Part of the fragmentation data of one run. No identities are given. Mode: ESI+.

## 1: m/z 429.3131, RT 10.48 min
# m/z RA
429.317 100
311.294 41
402.390 15
135.115 15
327.239 14
342.958 13
109.098 12
373.216 12
176.939 12
295.147 12
312.300 12
369.859 12
393.059 12
211.132 11

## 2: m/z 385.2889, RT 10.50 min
# m/z RA
385.290 100
328.246 15
373.258 13
335.095 12
260.881 12
243.957 11
259.901 11
361.241 11
340.207 10
375.203 10
383.183 10
244.956 10
315.007 10
327.220 10

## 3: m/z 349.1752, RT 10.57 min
# m/z RA
349.176 100
302.142 14
175.111 12
212.108 12
311.193 10
319.925 9
347.210 9
347.332 9
264.270 8
274.896 8
262.249 8
281.906 8
295.154 8
165.936 8

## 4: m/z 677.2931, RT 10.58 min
# m/z RA
677.292 100
409.171 34
327.222 25
621.233 21
349.176 16
583.439 14
285.261 14
580.563 13
554.136 13
453.993 13
675.513 13
410.164 12
184.070 11
376.308 11

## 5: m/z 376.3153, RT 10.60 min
# m/z RA
376.319 100
312.912 20
309.207 19
324.939 17
135.115 14
145.973 14
282.960 13
371.968 13
364.676 13
295.198 12
330.213 12
337.167 12
278.890 11
265.128 11

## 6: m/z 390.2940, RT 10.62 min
# m/z RA
390.293 100
370.261 17
360.020 15
349.002 13
233.855 13
374.667 13
379.250 12
374.182 12
373.078 12
180.961 12
366.937 11
235.120 11
248.150 11
305.914 11

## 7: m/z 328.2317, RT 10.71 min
# m/z RA
286.310 100
328.235 70
273.901 29
238.130 26
256.961 26
225.959 25
280.938 24
284.895 24
119.082 22
253.157 21
259.007 21
303.285 21
220.881 19
239.973 19

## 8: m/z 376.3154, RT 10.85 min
# m/z RA
376.317 100
321.272 10
197.063 8
229.934 8
188.913 7
227.928 7
373.201 7
349.837 6
179.969 6
364.289 6
336.148 6
355.207 6
189.041 6
353.704 6

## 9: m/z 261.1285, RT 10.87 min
# m/z RA
261.131 100
222.187 20
188.120 18
144.970 14
221.014 13
192.961 11
189.044 11
140.146 10
215.118 10
259.096 10
221.150 10
258.277 9
259.280 9
217.146 8

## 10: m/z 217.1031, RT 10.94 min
# m/z RA
217.105 100
174.956 23
139.022 15
146.997 14
194.967 12
215.174 12
156.889 11
114.998 8
150.002 8
210.904 8
211.028 6

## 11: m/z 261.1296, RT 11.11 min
# m/z RA
261.132 100
259.281 24
186.948 10
222.187 9
152.887 9
203.138 8
190.873 8
258.280 7
205.046 5
259.247 5

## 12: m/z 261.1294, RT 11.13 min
# m/z RA
261.133 100
259.285 12
160.984 10
222.180 9
164.082 9
220.934 8
204.149 8
160.951 8
259.093 6
230.931 6

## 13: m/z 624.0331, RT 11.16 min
# m/z RA
622.030 100
540.006 15
455.985 8
413.975 7
393.970 7
475.993 6
624.040 6
477.987 5
415.966 5
354.943 4
329.954 4
292.931 3
351.956 3
311.945 3

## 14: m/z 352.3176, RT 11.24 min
# m/z RA
335.293 100
352.319 33
303.188 32
267.157 24
336.290 24
149.128 21
131.087 20
223.168 19
285.173 16
171.082 14
224.167 14
184.071 14
206.173 13
265.109 13

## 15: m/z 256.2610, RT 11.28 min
# m/z RA
256.263 100
165.900 13
116.106 13
156.892 13
212.267 12
250.113 12
162.993 12
202.033 12
146.105 12
186.948 12
192.999 12
199.858 11
169.166 11
214.926 11

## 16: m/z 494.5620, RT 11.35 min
# m/z RA
494.563 100
448.353 18
337.112 17
424.454 17
440.223 15
243.289 14
203.104 13
491.321 12
467.788 12
288.925 12
478.529 11
475.312 11
477.389 11
304.791 10

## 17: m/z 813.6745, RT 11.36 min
# m/z RA
184.071 100
185.071 13
582.910 11
710.211 11
302.876 10
753.761 10
774.424 10
98.983 10
486.893 9
487.799 9
676.837 9
373.227 9
226.953 9
563.806 9

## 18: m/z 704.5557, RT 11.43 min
# m/z RA
184.074 100
644.004 26
701.561 17
620.734 15
124.074 15
166.059 14
416.260 14
548.902 13
337.237 13
380.262 13
308.894 12
563.541 12
156.187 12
185.085 11

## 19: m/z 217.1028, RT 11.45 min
# m/z RA
217.104 100
205.111 10
212.145 10
177.005 10
194.104 8
140.953 8
167.017 7
212.964 7
135.965 7
101.977 7
142.082 7
147.004 6
98.977 6
132.974 5

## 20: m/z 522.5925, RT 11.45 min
# m/z RA
522.596 100
477.776 12
350.910 11
273.143 11
359.673 10
380.266 10
453.361 10
286.893 10
387.875 10
423.020 9
466.958 9
451.858 9
393.319 9
364.896 8

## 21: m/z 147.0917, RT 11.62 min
# m/z RA
135.105 100
134.096 76
147.092 32
123.963 32
120.076 30
132.069 27
106.000 25
124.015 24
104.006 21
108.075 20
122.096 20

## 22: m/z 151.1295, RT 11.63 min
# m/z RA
135.104 100
134.096 35
151.131 17
136.107 15
120.081 10
149.118 3

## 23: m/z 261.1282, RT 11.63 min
# m/z RA
261.131 100
259.280 17
160.896 10
251.096 9
176.896 9
220.869 9
100.973 9
237.120 9
258.946 9
130.955 8
248.125 8
220.121 7
151.140 6
203.144 6

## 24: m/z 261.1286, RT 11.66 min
# m/z RA
261.130 100
198.964 10
222.187 9
232.934 8
160.997 7
205.910 7
218.942 7
249.918 6
243.230 6
178.023 6
224.134 6
147.002 6
147.040 6
245.118 6

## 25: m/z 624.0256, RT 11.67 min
# m/z RA
622.029 100
540.007 11
558.016 8
455.985 6
477.986 6
331.952 5
475.991 5
413.973 4
393.971 3
351.965 3
540.997 3
290.919 3
352.029 3
291.938 2

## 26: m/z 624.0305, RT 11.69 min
# m/z RA
622.028 100
540.007 12
475.985 10
477.984 8
558.013 7
455.982 7
393.970 6
289.950 6
245.937 5
413.975 5
351.957 4
415.968 4
624.029 4
290.923 4

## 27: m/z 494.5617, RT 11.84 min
# m/z RA
494.567 100
492.451 8
105.069 7
212.229 7
189.953 7
236.162 7
270.307 6
323.298 6
474.358 6
298.913 6
242.281 6
291.907 6
394.808 6
314.880 5

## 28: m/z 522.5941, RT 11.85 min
# m/z RA
522.596 100
243.948 8
480.983 7
341.923 7
481.306 7
479.339 7
474.827 7
504.502 7
184.069 7
382.329 7
407.379 6
271.323 6
170.073 6
363.123 6

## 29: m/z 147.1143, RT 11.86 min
# m/z RA
135.103 100
134.093 31
144.082 26
95.076 22
106.069 19
122.096 19
136.105 18
104.007 17
133.961 17
124.017 16
123.960 16
107.070 15
122.019 15
122.061 15

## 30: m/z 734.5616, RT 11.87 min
# m/z RA
184.072 100
734.563 31
731.582 24
377.323 21
253.169 15
135.005 15
259.090 15
346.962 15
297.215 14
125.001 13
590.552 13
183.171 13
601.771 12
309.301 12

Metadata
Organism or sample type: Fusobacterium nucleatum
MS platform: maXis
Preparation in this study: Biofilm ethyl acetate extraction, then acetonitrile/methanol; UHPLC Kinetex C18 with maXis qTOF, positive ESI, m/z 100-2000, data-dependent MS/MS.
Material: biofilm extract
Data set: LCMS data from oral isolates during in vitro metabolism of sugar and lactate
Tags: oral bacteria
